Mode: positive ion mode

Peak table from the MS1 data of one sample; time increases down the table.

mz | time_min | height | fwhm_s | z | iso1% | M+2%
147.965 | 9.72 | 6.1e0 | 4 | - | - | -
184.986 | 9.72 | 2.0e1 | 6 | - | - | -
156.967 | 9.72 | 1.6e1 | 5 | - | - | -
144.982 | 9.72 | 6.1e0 | 3 | - | - | -
154.992 | 9.73 | 2.1e1 | 4 | - | - | -
183.081 | 9.74 | 2.4e1 | 6 | - | - | -
113.021 | 9.75 | 9.1e0 | 3 | - | - | -
117.938 | 9.75 | 5.9e0 | 4 | - | - | -
112.959 | 9.76 | 1.4e1 | 6 | - | - | -
102.028 | 9.76 | 8.8e0 | 4 | - | - | -
117.930 | 9.76 | 6.1e0 | 4 | - | - | -
130.007 | 9.76 | 6.1e0 | 6 | - | - | -
303.886 | 9.77 | 1.2e1 | 7 | - | - | -
102.014 | 9.77 | 7.1e0 | 7 | - | - | -
110.020 | 9.78 | 3.5e1 | 77 | - | - | -
115.963 | 9.78 | 1.6e1 | 5 | - | - | -
275.889 | 9.78 | 5.1e0 | 4 | - | - | -
111.981 | 9.79 | 1.6e1 | 7 | - | - | -
115.969 | 9.80 | 2.6e1 | 8 | - | - | -
139.996 | 9.80 | 2.4e1 | 6 | - | - | -
112.518 | 9.83 | 9.9e0 | 8 | - | - | -
137.969 | 9.83 | 5.6e0 | 3 | - | - | -
115.964 | 9.83 | 2.3e1 | 7 | - | - | -
158.008 | 9.84 | 1.7e1 | 8 | - | - | -
149.959 | 9.85 | 8.3e0 | 4 | - | - | -
130.006 | 9.85 | 8.1e0 | 5 | - | - | -
125.969 | 9.87 | 5.1e0 | 6 | - | - | -
155.991 | 9.87 | 5.1e0 | 3 | - | - | -
112.959 | 9.89 | 1.8e1 | 13 | - | - | -
140.993 | 9.91 | 1.1e1 | 5 | - | - | -
184.986 | 9.92 | 1.7e1 | 7 | - | - | -
415.220 | 9.93 | 3.4e1 | 5 | - | - | -
100.015 | 9.94 | 9.1e0 | 4 | - | - | -
101.508 | 9.94 | 7.1e0 | 7 | - | - | -
149.949 | 9.94 | 5.7e0 | 3 | - | - | -
446.260 | 9.94 | 1.7e1 | 3 | - | - | -
142.988 | 9.94 | 7.1e0 | 3 | - | - | -
111.986 | 9.95 | 2.1e1 | 14 | - | - | -
460.264 | 9.95 | 1.1e1 | 6 | - | - | -
142.964 | 9.97 | 6.2e0 | 8 | - | - | -
154.993 | 10.00 | 2.7e1 | 8 | - | - | -
171.999 | 10.02 | 1.7e1 | 3 | - | - | -
183.080 | 10.02 | 1.1e1 | 5 | - | - | -
243.885 | 10.03 | 9.1e0 | 4 | - | - | -
147.966 | 10.03 | 5.1e0 | 6 | - | - | -
139.992 | 10.04 | 2.9e1 | 6 | - | - | -
169.976 | 10.04 | 1.7e1 | 9 | - | - | -
158.005 | 10.04 | 1.6e1 | 4 | - | - | -
112.519 | 10.05 | 1.2e1 | 11 | - | - | -
165.991 | 10.05 | 1.0e1 | 3 | - | - | -
113.017 | 10.05 | 1.6e1 | 16 | - | - | -
140.995 | 10.05 | 1.2e1 | 4 | - | - | -
159.969 | 10.06 | 1.5e1 | 6 | - | - | -
100.013 | 10.06 | 9.1e0 | 3 | - | - | -
111.118 | 10.08 | 7.1e0 | 5 | - | - | -
191.185 | 10.09 | 1.1e1 | 9 | - | - | -
153.993 | 10.09 | 8.1e0 | 3 | - | - | -
147.970 | 10.09 | 5.1e0 | 5 | - | - | -
337.237 | 10.11 | 1.6e1 | 8 | - | - | -
142.995 | 10.11 | 8.1e0 | 5 | - | - | -
138.977 | 10.11 | 7.1e0 | 4 | - | - | -
135.118 | 10.12 | 1.3e1 | 6 | - | - | -
569.254 | 10.14 | 9.1e0 | 4 | - | - | -
415.213 | 10.15 | 2.9e1 | 6 | - | - | -
111.985 | 10.15 | 2.2e1 | 11 | - | - | -
113.017 | 10.15 | 1.6e1 | 4 | - | - | -
346.296 | 10.16 | 3.0e1 | 3 | - | - | -
731.280 | 10.16 | 2.1e1 | 7 | - | - | -
332.290 | 10.16 | 6.1e0 | 7 | - | - | -
699.363 | 10.16 | 3.6e1 | 8 | - | - | -
169.979 | 10.16 | 1.4e1 | 3 | - | - | -
487.243 | 10.16 | 9.1e0 | 5 | - | - | -
186.961 | 10.17 | 4.6e1 | 4 | - | - | -
158.003 | 10.17 | 1.5e1 | 5 | - | - | -
367.156 | 10.18 | 4.6e1 | 8 | - | - | -
497.311 | 10.18 | 3.2e1 | 11 | - | - | -
366.143 | 10.18 | 2.5e1 | 10 | - | - | -
415.220 | 10.18 | 1.9e1 | 4 | - | - | -
117.959 | 10.18 | 9.1e0 | 3 | - | - | -
406.193 | 10.18 | 7.1e0 | 6 | - | - | -
243.212 | 10.18 | 6.6e0 | 5 | - | - | -
705.823 | 10.18 | 5.1e0 | 3 | - | - | -
111.523 | 10.19 | 2.1e1 | 4 | - | - | -
700.354 | 10.19 | 1.2e1 | 4 | - | - | -
659.378 | 10.20 | 3.7e1 | 3 | - | - | -
201.009 | 10.20 | 8.1e0 | 4 | - | - | -
368.149 | 10.21 | 2.5e1 | 5 | - | - | -
366.651 | 10.21 | 1.2e1 | 4 | - | - | -
241.886 | 10.22 | 2.4e1 | 14 | - | - | -
100.957 | 10.22 | 7.1e0 | 4 | - | - | -
253.211 | 10.23 | 7.8e0 | 5 | - | - | -
694.406 | 10.24 | 3.2e1 | 8 | - | - | -
153.981 | 10.24 | 9.1e0 | 7 | - | - | -
659.364 | 10.25 | 3.2e1 | 3 | - | - | -
145.934 | 10.25 | 1.4e1 | 5 | - | - | -
243.892 | 10.25 | 1.1e1 | 2 | - | - | -
110.522 | 10.26 | 6.4e0 | 8 | - | - | -
101.073 | 10.26 | 6.1e0 | 3 | - | - | -
111.982 | 10.27 | 1.7e1 | 5 | - | - | -
143.962 | 10.27 | 2.4e1 | 12 | - | - | -
660.370 | 10.27 | 1.3e1 | 7 | - | - | -
117.965 | 10.27 | 1.0e1 | 5 | - | - | -
1032.523 | 10.27 | 1.0e1 | 3 | - | - | -
100.011 | 10.27 | 7.1e0 | 5 | - | - | -
110.017 | 10.30 | 3.1e1 | 5 | - | - | -
140.957 | 10.31 | 8.1e0 | 5 | - | - | -
297.252 | 10.32 | 6.1e0 | 4 | - | - | -
224.005 | 10.33 | 6.9e0 | 5 | - | - | -
366.149 | 10.33 | 1.7e1 | 5 | - | - | -
145.943 | 10.34 | 1.7e1 | 4 | - | - | -
113.016 | 10.34 | 1.4e1 | 3 | - | - | -
213.893 | 10.34 | 5.1e0 | 2 | - | - | -
142.990 | 10.35 | 9.8e0 | 6 | - | - | -
102.030 | 10.35 | 8.1e0 | 9 | - | - | -
115.969 | 10.36 | 2.0e1 | 4 | - | - | -
117.966 | 10.36 | 1.2e1 | 4 | - | - | -
130.004 | 10.36 | 7.1e0 | 4 | - | - | -
253.217 | 10.36 | 6.1e0 | 3 | - | - | -
335.257 | 10.37 | 2.5e1 | 3 | - | - | -
112.521 | 10.37 | 1.9e1 | 10 | - | - | -
184.991 | 10.39 | 2.0e1 | 5 | - | - | -
346.301 | 10.39 | 2.0e1 | 3 | - | - | -
191.177 | 10.39 | 9.1e0 | 3 | - | - | -
309.200 | 10.42 | 9.1e0 | 5 | - | - | -
705.838 | 10.42 | 8.2e0 | 5 | - | - | -
659.369 | 10.43 | 3.5e1 | 9 | - | - | -
139.990 | 10.43 | 3.2e1 | 10 | - | - | -
492.282 | 10.43 | 1.4e1 | 5 | - | - | -
1032.543 | 10.43 | 1.2e1 | 7 | - | - | -
368.146 | 10.43 | 3.3e1 | 6 | - | - | -
115.963 | 10.43 | 2.2e1 | 5 | - | - | -
728.289 | 10.43 | 8.1e0 | 4 | - | - | -
110.522 | 10.43 | 7.1e0 | 3 | - | - | -
705.329 | 10.44 | 1.8e1 | 4 | - | - | -
704.323 | 10.44 | 1.7e1 | 6 | - | - | -
595.282 | 10.44 | 1.6e1 | 3 | - | - | -
261.227 | 10.45 | 3.9e1 | 9 | - | - | -
677.370 | 10.45 | 1.9e1 | 5 | - | - | -
366.150 | 10.46 | 2.9e1 | 5 | - | - | -
286.131 | 10.46 | 7.1e0 | 4 | - | - | -
201.022 | 10.46 | 6.9e0 | 5 | - | - | -
732.297 | 10.47 | 1.9e1 | 8 | - | - | -
101.073 | 10.47 | 9.0e0 | 8 | - | - | -
243.889 | 10.47 | 8.1e0 | 3 | - | - | -
172.000 | 10.47 | 8.1e0 | 7 | - | - | -
367.646 | 10.48 | 2.2e1 | 8 | - | - | -
140.999 | 10.48 | 1.5e1 | 9 | - | - | -
366.656 | 10.49 | 1.1e1 | 9 | - | - | -
571.238 | 10.50 | 1.1e1 | 5 | - | - | -
158.007 | 10.50 | 1.0e1 | 6 | - | - | -
577.272 | 10.51 | 9.1e0 | 5 | - | - | -
126.963 | 10.51 | 7.1e0 | 3 | - | - | -
659.379 | 10.53 | 2.7e1 | 4 | - | - | -
143.966 | 10.53 | 2.4e1 | 10 | - | - | -
368.150 | 10.53 | 2.3e1 | 6 | - | - | -
111.984 | 10.53 | 2.1e1 | 12 | - | - | -
144.987 | 10.53 | 7.1e0 | 3 | - | - | -
100.007 | 10.53 | 6.1e0 | 4 | - | - | -
458.269 | 10.54 | 8.1e0 | 3 | - | - | -
199.992 | 10.54 | 5.1e0 | 6 | - | - | -
354.280 | 10.54 | 3.8e1 | 7 | - | - | -
137.967 | 10.54 | 9.1e0 | 3 | - | - | -
258.890 | 10.55 | 1.2e1 | 6 | - | - | -
493.257 | 10.55 | 1.0e1 | 4 | - | - | -
112.981 | 10.55 | 5.4e0 | 3 | - | - | -
130.969 | 10.56 | 4.1e1 | 27 | - | - | -
115.966 | 10.56 | 2.0e1 | 5 | - | - | -
140.953 | 10.56 | 8.1e0 | 3 | - | - | -
696.410 | 10.57 | 6.7e0 | 4 | - | - | -
734.292 | 10.57 | 5.1e0 | 4 | - | - | -
109.520 | 10.57 | 5.1e0 | 5 | - | - | -
452.257 | 10.58 | 1.6e1 | 5 | 1 | 38 | -
113.021 | 10.58 | 1.0e1 | 5 | - | - | -
143.960 | 10.59 | 1.5e1 | 4 | - | - | -
101.070 | 10.59 | 9.1e0 | 8 | - | - | -
1032.550 | 10.59 | 6.1e0 | 5 | - | - | -
492.275 | 10.60 | 2.6e1 | 5 | - | - | -
595.300 | 10.60 | 1.1e1 | 4 | - | - | -
145.953 | 10.60 | 1.0e1 | 4 | - | - | -
571.256 | 10.61 | 7.1e0 | 2 | - | - | -
694.396 | 10.62 | 3.4e1 | 5 | - | - | -
243.891 | 10.62 | 1.1e1 | 6 | - | - | -
101.070 | 10.62 | 9.1e0 | 8 | - | - | -
112.963 | 10.65 | 1.5e1 | 5 | - | - | -
596.276 | 10.65 | 5.1e0 | 4 | - | - | -
100.010 | 10.65 | 8.1e0 | 5 | - | - | -
172.011 | 10.65 | 6.1e0 | 4 | - | - | -
110.518 | 10.66 | 9.1e0 | 7 | - | - | -
335.265 | 10.67 | 2.5e1 | 3 | - | - | -
101.010 | 10.67 | 1.0e1 | 4 | - | - | -
521.278 | 10.68 | 2.3e1 | 4 | - | - | -
286.125 | 10.68 | 1.4e1 | 7 | - | - | -
100.509 | 10.69 | 3.3e1 | 17 | - | - | -
112.517 | 10.70 | 1.2e1 | 4 | - | - | -
115.966 | 10.71 | 2.1e1 | 6 | - | - | -
101.510 | 10.71 | 6.1e0 | 2 | - | - | -
186.961 | 10.71 | 4.7e1 | 6 | - | - | -
243.887 | 10.72 | 7.1e0 | 3 | - | - | -
110.521 | 10.72 | 5.4e0 | 3 | - | - | -
478.276 | 10.73 | 5.5e0 | 4 | - | - | -
731.286 | 10.74 | 2.5e1 | 7 | - | - | -
140.993 | 10.74 | 1.7e1 | 6 | - | - | -
112.958 | 10.74 | 1.5e1 | 7 | - | - | -
169.983 | 10.74 | 1.5e1 | 3 | - | - | -
335.262 | 10.75 | 2.4e1 | 9 | - | - | -
241.887 | 10.75 | 2.3e1 | 12 | - | - | -
595.302 | 10.76 | 1.3e1 | 5 | - | - | -
223.990 | 10.76 | 7.8e0 | 6 | - | - | -
143.967 | 10.76 | 2.1e1 | 4 | - | - | -
113.015 | 10.76 | 1.7e1 | 11 | - | - | -
158.001 | 10.76 | 1.5e1 | 5 | - | - | -
497.301 | 10.77 | 9.1e0 | 5 | - | - | -
258.895 | 10.78 | 1.5e1 | 8 | - | - | -
186.964 | 10.79 | 4.0e1 | 6 | - | - | -
139.990 | 10.79 | 3.7e1 | 16 | - | - | -
577.273 | 10.79 | 2.5e1 | 9 | - | - | -
143.961 | 10.79 | 2.2e1 | 7 | - | - | -
111.518 | 10.79 | 1.6e1 | 3 | - | - | -
303.892 | 10.79 | 1.0e1 | 4 | - | - | -
694.402 | 10.81 | 3.0e1 | 6 | - | - | -
153.990 | 10.83 | 1.0e1 | 6 | - | - | -
236.952 | 10.83 | 8.1e0 | 4 | - | - | -
114.969 | 10.84 | 7.1e0 | 4 | - | - | -
184.987 | 10.85 | 3.5e1 | 7 | - | - | -
169.980 | 10.86 | 1.5e1 | 10 | - | - | -
112.957 | 10.87 | 1.4e1 | 5 | - | - | -
351.132 | 10.87 | 1.1e1 | 3 | - | - | -
279.079 | 10.88 | 5.1e0 | 6 | - | - | -
139.993 | 10.89 | 2.6e1 | 4 | - | - | -
159.969 | 10.91 | 8.6e0 | 5 | - | - | -
126.965 | 10.91 | 5.1e0 | 3 | - | - | -
130.017 | 10.92 | 9.4e0 | 5 | - | - | -
125.968 | 10.92 | 5.1e0 | 3 | - | - | -
471.126 | 10.92 | 5.1e0 | 5 | - | - | -
278.223 | 10.93 | 3.5e1 | 8 | - | - | -
101.012 | 10.93 | 7.0e0 | 4 | - | - | -
487.243 | 10.93 | 4.5e1 | 3 | - | - | -
140.999 | 10.93 | 2.0e1 | 12 | - | - | -
117.961 | 10.93 | 1.5e1 | 3 | - | - | -
286.898 | 10.94 | 5.1e0 | 5 | - | - | -
527.242 | 10.95 | 2.2e1 | 6 | - | - | -
140.958 | 10.96 | 6.2e0 | 6 | - | - | -
558.176 | 10.97 | 3.1e1 | 5 | - | - | -
245.887 | 10.97 | 6.1e0 | 5 | - | - | -
184.988 | 10.98 | 3.3e1 | 8 | - | - | -
115.968 | 10.98 | 2.7e1 | 14 | - | - | -
142.987 | 10.98 | 1.3e1 | 4 | - | - | -
144.984 | 10.98 | 9.1e0 | 4 | - | - | -
355.288 | 10.98 | 7.1e0 | 4 | - | - | -
334.245 | 10.98 | 4.6e1 | 7 | - | - | -
184.984 | 10.98 | 2.7e1 | 7 | - | - | -
561.179 | 10.98 | 1.3e1 | 9 | - | - | -
156.988 | 10.98 | 1.3e1 | 4 | - | - | -
147.972 | 10.98 | 6.2e0 | 4 | - | - | -
559.179 | 10.99 | 1.9e1 | 4 | - | - | -
578.290 | 10.99 | 6.1e0 | 6 | - | - | -
113.016 | 11.01 | 2.2e1 | 12 | - | - | -
527.235 | 11.02 | 2.4e1 | 7 | - | - | -
100.012 | 11.02 | 1.0e1 | 8 | - | - | -
128.953 | 11.03 | 4.1e1 | 41 | - | - | -
130.971 | 11.03 | 2.8e1 | 3 | - | - | -
125.985 | 11.03 | 6.1e0 | 3 | - | - | -
165.990 | 11.04 | 1.2e1 | 6 | - | - | -
461.214 | 11.04 | 6.1e0 | 4 | - | - | -
102.025 | 11.04 | 5.1e0 | 4 | - | - | -
169.984 | 11.07 | 1.4e1 | 3 | - | - | -
115.968 | 11.08 | 1.9e1 | 3 | - | - | -
154.987 | 11.09 | 2.2e1 | 4 | - | - | -
337.271 | 11.09 | 2.7e1 | 6 | - | - | -
171.991 | 11.09 | 1.1e1 | 3 | - | - | -
112.966 | 11.09 | 1.0e1 | 3 | - | - | -
165.986 | 11.10 | 1.6e1 | 7 | - | - | -
128.957 | 11.11 | 3.0e1 | 7 | - | - | -
111.520 | 11.11 | 2.6e1 | 6 | - | - | -
562.312 | 11.12 | 7.1e0 | 4 | - | - | -
335.261 | 11.13 | 1.5e1 | 6 | - | - | -
453.240 | 11.13 | 1.0e1 | 3 | - | - | -
600.191 | 11.13 | 9.8e0 | 3 | - | - | -
139.987 | 11.14 | 3.0e1 | 6 | - | - | -
632.203 | 11.14 | 2.3e1 | 5 | - | - | -
596.309 | 11.14 | 1.0e1 | 3 | - | - | -
142.992 | 11.14 | 9.1e0 | 3 | - | - | -
100.510 | 11.15 | 3.4e1 | 44 | - | - | -
452.251 | 11.15 | 2.3e1 | 10 | - | - | -
619.256 | 11.15 | 1.6e1 | 5 | - | - | -
595.290 | 11.15 | 8.1e0 | 9 | - | - | -
635.218 | 11.15 | 1.8e1 | 5 | - | - | -
577.284 | 11.15 | 1.2e1 | 4 | - | - | -
334.162 | 11.15 | 1.1e1 | 5 | - | - | -
110.019 | 11.16 | 4.6e1 | 37 | - | - | -
353.274 | 11.16 | 3.5e1 | 3 | - | - | -
130.969 | 11.16 | 3.5e1 | 19 | - | - | -
633.210 | 11.16 | 2.5e1 | 8 | - | - | -
112.518 | 11.16 | 1.9e1 | 10 | - | - | -
115.966 | 11.17 | 2.4e1 | 10 | - | - | -
241.887 | 11.17 | 2.0e1 | 4 | - | - | -
471.166 | 11.17 | 1.0e1 | 3 | - | - | -
580.298 | 11.18 | 2.5e1 | 8 | - | - | -
111.985 | 11.18 | 1.9e1 | 15 | - | - | -
287.638 | 11.18 | 1.7e1 | 6 | - | - | -
522.965 | 11.18 | 6.3e0 | 9 | - | - | -
223.987 | 11.20 | 7.1e0 | 11 | - | - | -
111.521 | 11.20 | 2.4e1 | 8 | - | - | -
142.988 | 11.20 | 1.2e1 | 4 | - | - | -
523.294 | 11.22 | 4.0e1 | 6 | - | - | -
184.989 | 11.22 | 2.6e1 | 11 | - | - | -
241.892 | 11.22 | 2.3e1 | 2 | - | - | -
113.018 | 11.22 | 1.6e1 | 3 | - | - | -
159.969 | 11.22 | 8.6e0 | 7 | - | - | -
581.279 | 11.23 | 1.3e1 | 4 | - | - | -
201.010 | 11.23 | 5.1e0 | 4 | - | - | -
143.961 | 11.24 | 2.2e1 | 7 | - | - | -
494.319 | 11.25 | 1.2e1 | 4 | - | - | -
156.973 | 11.25 | 1.2e1 | 4 | - | - | -
600.181 | 11.25 | 7.1e0 | 5 | - | - | -
263.242 | 11.25 | 7.1e0 | 4 | - | - | -
110.522 | 11.25 | 6.1e0 | 7 | - | - | -
337.281 | 11.26 | 3.3e1 | 12 | 1 | 30 | -
560.388 | 11.26 | 6.1e0 | 6 | - | - | -
558.176 | 11.26 | 4.4e1 | 13 | - | - | -
115.971 | 11.26 | 2.3e1 | 5 | - | - | -
528.257 | 11.26 | 1.2e1 | 5 | - | - | -
1063.412 | 11.26 | 1.0e1 | 3 | - | - | -
991.468 | 11.27 | 5.1e0 | 4 | - | - | -
241.197 | 11.28 | 1.4e1 | 6 | - | - | -
443.207 | 11.28 | 7.1e0 | 4 | - | - | -
111.982 | 11.29 | 1.0e1 | 8 | - | - | -
533.208 | 11.29 | 7.1e0 | 5 | - | - | -
561.182 | 11.31 | 3.2e1 | 3 | - | - | -
1009.514 | 11.31 | 1.6e1 | 3 | - | - | -
507.279 | 11.32 | 4.1e1 | 5 | - | - | -
984.581 | 11.32 | 1.6e1 | 4 | - | - | -
117.963 | 11.32 | 1.1e1 | 4 | - | - | -
523.293 | 11.33 | 3.6e1 | 4 | - | - | -
460.294 | 11.33 | 2.5e1 | 5 | - | - | -
275.201 | 11.33 | 9.1e0 | 7 | - | - | -
102.032 | 11.33 | 5.1e0 | 5 | - | - | -
577.212 | 11.34 | 1.2e1 | 4 | - | - | -
506.269 | 11.35 | 1.7e1 | 5 | - | - | -
567.241 | 11.35 | 7.1e0 | 2 | - | - | -
157.002 | 11.35 | 6.3e0 | 4 | - | - | -
236.953 | 11.35 | 6.1e0 | 3 | - | - | -
139.990 | 11.36 | 3.5e1 | 14 | - | - | -
159.964 | 11.37 | 9.1e0 | 6 | - | - | -
732.303 | 11.37 | 8.1e0 | 5 | - | - | -
637.206 | 11.37 | 1.7e1 | 5 | - | - | -
452.241 | 11.38 | 4.5e1 | 4 | - | - | -
580.292 | 11.38 | 3.7e1 | 3 | - | - | -
259.210 | 11.38 | 2.5e1 | 6 | - | - | -
154.995 | 11.38 | 2.4e1 | 5 | - | - | -
632.187 | 11.38 | 2.3e1 | 7 | - | - | -
140.997 | 11.38 | 1.6e1 | 4 | - | - | -
302.969 | 11.38 | 5.1e0 | 2 | - | - | -
287.632 | 11.39 | 3.5e1 | 9 | - | - | -
489.253 | 11.39 | 2.9e1 | 10 | - | - | -
288.635 | 11.39 | 2.6e1 | 5 | - | - | -
143.959 | 11.39 | 2.2e1 | 8 | - | - | -
542.331 | 11.39 | 2.0e1 | 3 | - | - | -
113.018 | 11.39 | 1.5e1 | 9 | - | - | -
130.966 | 11.40 | 2.1e1 | 2 | - | - | -
507.271 | 11.41 | 2.9e1 | 6 | - | - | -
412.212 | 11.41 | 2.9e1 | 7 | - | - | -
100.012 | 11.41 | 1.3e1 | 22 | - | - | -
258.891 | 11.41 | 1.1e1 | 5 | - | - | -
633.210 | 11.42 | 3.1e1 | 7 | - | - | -
523.944 | 11.42 | 6.1e0 | 4 | - | - | -
452.249 | 11.42 | 4.4e1 | 3 | - | - | -
337.275 | 11.42 | 3.6e1 | 4 | - | - | -
558.167 | 11.42 | 2.6e1 | 9 | - | - | -
113.964 | 11.43 | 3.7e1 | 9 | - | - | -
288.138 | 11.43 | 1.2e1 | 6 | - | - | -
545.777 | 11.43 | 1.0e1 | 4 | - | - | -
565.190 | 11.43 | 7.1e0 | 8 | - | - | -
569.230 | 11.44 | 1.9e1 | 3 | - | - | -
467.123 | 11.45 | 1.5e1 | 5 | - | - | -
262.232 | 11.46 | 1.7e1 | 5 | - | - | -
580.283 | 11.47 | 3.1e1 | 5 | - | - | -
497.318 | 11.47 | 2.8e1 | 6 | - | - | -
182.988 | 11.47 | 1.7e1 | 3 | - | - | -
115.961 | 11.47 | 1.5e1 | 5 | - | - | -
156.986 | 11.47 | 7.1e0 | 3 | - | - | -
993.660 | 11.47 | 6.1e0 | 3 | - | - | -
532.348 | 11.48 | 4.1e1 | 5 | 1 | 40 | -
560.380 | 11.48 | 2.3e1 | 4 | - | - | -
334.254 | 11.48 | 2.2e1 | 5 | - | - | -
115.967 | 11.48 | 2.0e1 | 4 | - | - | -
143.960 | 11.48 | 1.9e1 | 3 | - | - | -
287.127 | 11.48 | 1.8e1 | 7 | - | - | -
241.888 | 11.48 | 1.5e1 | 4 | - | - | -
354.271 | 11.48 | 4.0e1 | 8 | - | - | -
568.228 | 11.48 | 2.7e1 | 6 | - | - | -
571.237 | 11.48 | 1.8e1 | 6 | - | - | -
560.179 | 11.48 | 1.3e1 | 6 | - | - | -
141.000 | 11.48 | 1.2e1 | 6 | - | - | -
101.076 | 11.48 | 1.2e1 | 5 | - | - | -
508.283 | 11.48 | 9.0e0 | 6 | - | - | -
413.211 | 11.49 | 1.2e1 | 7 | - | - | -
101.070 | 11.49 | 9.1e0 | 5 | - | - | -
110.520 | 11.49 | 7.1e0 | 12 | - | - | -
145.961 | 11.50 | 1.9e1 | 4 | - | - | -
